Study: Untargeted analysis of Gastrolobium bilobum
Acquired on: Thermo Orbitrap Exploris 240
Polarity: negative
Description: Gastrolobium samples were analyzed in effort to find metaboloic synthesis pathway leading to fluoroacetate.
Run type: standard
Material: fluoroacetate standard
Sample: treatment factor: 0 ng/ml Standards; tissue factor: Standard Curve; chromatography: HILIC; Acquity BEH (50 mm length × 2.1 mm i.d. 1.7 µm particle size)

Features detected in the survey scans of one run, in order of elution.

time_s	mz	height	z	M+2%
60	157.872	3.1e4	-	-
60	118.927	2.8e4	-	-
61	325.184	2.0e5	1	-
61	197.890	2.6e4	-	-
61	82.028	3.2e4	-	-
61	187.098	2.9e4	-	-
61	191.020	2.5e4	-	-
61	332.896	2.6e4	-	-
61	94.925	3.3e4	-	-
61	234.034	2.7e4	-	-
61	339.200	7.1e4	-	-
61	162.914	2.5e4	-	-
61	199.805	2.5e4	-	-
62	297.153	1.3e5	1	-
62	311.169	2.6e5	1	-
62	80.002	4.3e4	-	-
62	367.906	3.3e4	-	-
62	118.931	3.0e4	-	-
62	440.135	2.7e4	-	-
62	325.862	2.6e4	-	-
62	203.074	3.3e4	-	-
62	271.896	2.7e4	-	-
62	96.020	3.6e4	-	-
62	121.039	3.3e4	-	-
62	379.156	3.0e4	-	-
62	319.232	2.6e4	-	-
63	135.043	3.9e4	-	-
63	145.051	2.7e4	-	-
63	396.146	3.3e4	-	-
63	134.891	2.8e4	-	-
63	332.922	2.6e4	-	-
63	135.921	4.2e4	-	-
63	202.929	3.2e4	-	-
63	184.984	2.9e4	-	-
63	238.932	2.6e4	-	-
63	227.056	6.3e4	-	-
63	80.002	4.6e4	-	-
63	259.816	3.3e4	-	-
63	188.942	3.3e4	-	-
63	94.925	2.7e4	-	-
63	224.909	2.6e4	-	-
63	82.029	3.0e4	-	-
63	98.907	2.5e4	-	-
63	277.184	6.0e4	-	-
63	203.937	3.0e4	-	-
63	246.927	2.9e4	-	-
63	100.929	2.7e4	-	-
64	306.058	4.1e4	-	-
64	289.891	2.6e4	-	-
64	305.876	2.5e4	-	-
64	238.893	2.4e4	-	-
64	147.963	2.4e4	-	-
64	316.921	2.7e4	-	-
64	242.176	2.9e4	-	-
64	332.895	2.6e4	-	-
64	63.993	3.1e4	-	-
64	305.216	4.6e4	-	-
64	234.034	3.3e4	-	-
65	249.922	4.9e4	-	-
65	187.098	3.0e4	-	-
65	194.103	2.4e4	-	-
65	228.987	3.0e4	-	-
65	165.019	3.0e4	-	-
65	162.914	2.8e4	-	-
65	291.200	4.3e4	-	-
65	198.851	4.2e4	-	-
65	159.887	3.2e4	-	-
65	238.932	3.0e4	-	-
65	103.004	6.8e4	-	-
65	289.902	3.1e4	-	-
65	213.937	3.0e4	-	-
65	299.820	2.5e4	-	-
65	192.841	3.0e4	-	-
66	137.892	3.7e4	-	-
66	160.038	3.1e4	-	-
66	257.857	3.2e4	-	-
66	157.872	2.4e4	-	-
66	265.912	4.3e4	-	-
66	187.981	3.8e4	-	-
66	68.996	5.9e4	-	-
66	199.007	3.4e4	-	-
66	115.004	2.6e4	-	-
66	227.056	5.4e4	-	-
66	96.020	3.2e4	-	-
66	335.891	3.1e4	-	-
66	204.069	2.7e4	-	-
66	196.853	8.9e4	-	-
67	91.010	7.1e4	-	-
67	269.131	3.3e4	-	-
67	175.981	6.2e4	-	-
67	224.909	4.4e4	-	-
67	297.823	3.5e4	-	-
67	281.925	3.2e4	-	-
67	204.932	2.8e4	-	-
67	145.051	2.7e4	-	-
67	220.899	2.7e4	-	-
68	218.964	3.3e4	-	-
68	134.891	2.7e4	-	-
68	82.029	3.3e4	-	-
68	170.871	2.5e4	-	-
68	202.929	3.5e4	-	-
68	273.883	2.9e4	-	-
68	183.037	9.2e4	-	-
68	163.986	3.1e4	-	-
68	218.876	4.3e4	-	-
68	199.850	3.0e4	-	-
68	187.098	2.6e4	-	-
68	214.880	1.2e5	-	-
68	186.934	3.3e4	-	-
68	245.895	1.4e5	-	-
68	312.172	2.6e4	-	-
68	191.857	2.6e4	-	-
69	216.881	6.4e4	-	-
69	217.120	3.1e4	-	-
69	121.039	2.5e4	-	-
69	206.922	2.5e4	-	-
69	221.875	3.8e4	-	-
69	162.914	2.7e4	-	-
69	157.872	2.7e4	-	-
69	332.883	2.6e4	-	-
69	162.940	1.7e5	-	-
69	226.909	4.3e4	-	-
69	304.086	3.5e4	-	-
69	173.046	2.8e4	-	-
69	216.088	2.6e4	-	-
69	223.872	2.5e4	-	-
69	257.857	2.5e4	-	-
69	124.984	2.0e5	-	-
69	316.920	2.8e4	-	-
69	94.925	2.6e4	-	-
69	199.007	3.3e4	-	-
69	335.891	2.8e4	-	-
69	229.952	2.7e4	-	-
69	289.891	2.4e4	-	-
69	120.032	1.6e5	-	-
69	189.858	1.2e5	-	-
69	145.950	4.3e4	-	-
69	332.922	3.1e4	-	-
69	83.931	2.6e4	-	-
70	316.739	3.8e4	-	-
70	207.919	7.3e4	-	-
70	217.880	5.0e4	-	-
70	247.918	4.3e4	-	-
70	238.893	2.9e4	-	-
70	144.992	2.7e4	-	-
70	148.970	4.8e4	-	-
70	147.963	3.4e4	-	-
70	332.895	2.7e4	-	-
70	197.852	4.4e4	-	-
70	184.993	2.4e4	-	-
70	241.899	3.8e4	-	-
70	314.930	3.3e4	-	-
70	356.172	2.6e4	-	-
70	213.015	2.6e4	-	-
70	315.834	5.0e4	-	-
70	209.919	4.1e4	-	-
70	88.004	8.7e4	-	-
71	68.996	7.3e4	-	-
71	195.855	3.7e4	-	-
71	247.892	2.6e4	-	-
71	227.054	4.2e4	-	-
71	63.993	4.0e4	-	-
71	100.926	2.7e4	-	-
71	119.947	1.8e5	-	-
71	184.032	3.9e4	-	-
71	102.938	3.3e4	-	-
71	117.929	8.7e4	-	-
71	200.859	3.2e4	-	-
71	335.891	2.7e4	-	-
71	227.060	4.4e4	-	-
71	259.816	3.2e4	-	-
71	317.830	3.0e4	-	-
71	236.831	2.6e4	-	-
72	275.906	4.4e4	-	-
72	265.951	3.8e4	-	-
72	362.875	6.3e4	-	-
72	130.992	3.0e4	-	-
72	174.887	2.7e4	-	-
72	274.890	3.0e4	-	-
72	83.931	2.5e4	-	-
72	135.971	2.5e4	-	-
72	247.918	2.5e4	-	-
72	349.912	3.1e4	-	-
72	363.877	2.6e4	-	-
73	129.019	2.5e4	-	-
73	242.176	2.4e4	-	-
73	230.901	2.7e4	-	-
73	228.987	3.2e4	-	-
73	100.926	3.0e4	-	-
73	140.986	4.2e4	-	-
73	289.891	3.6e4	-	-
73	288.947	2.6e4	-	-
73	288.908	2.5e4	-	-
74	247.960	7.5e4	-	-
74	271.896	2.8e4	-	-
74	199.851	2.6e4	-	-
74	328.810	2.4e4	-	-
74	68.996	5.4e4	-	-
74	189.932	2.9e4	-	-
74	202.906	2.6e4	-	-
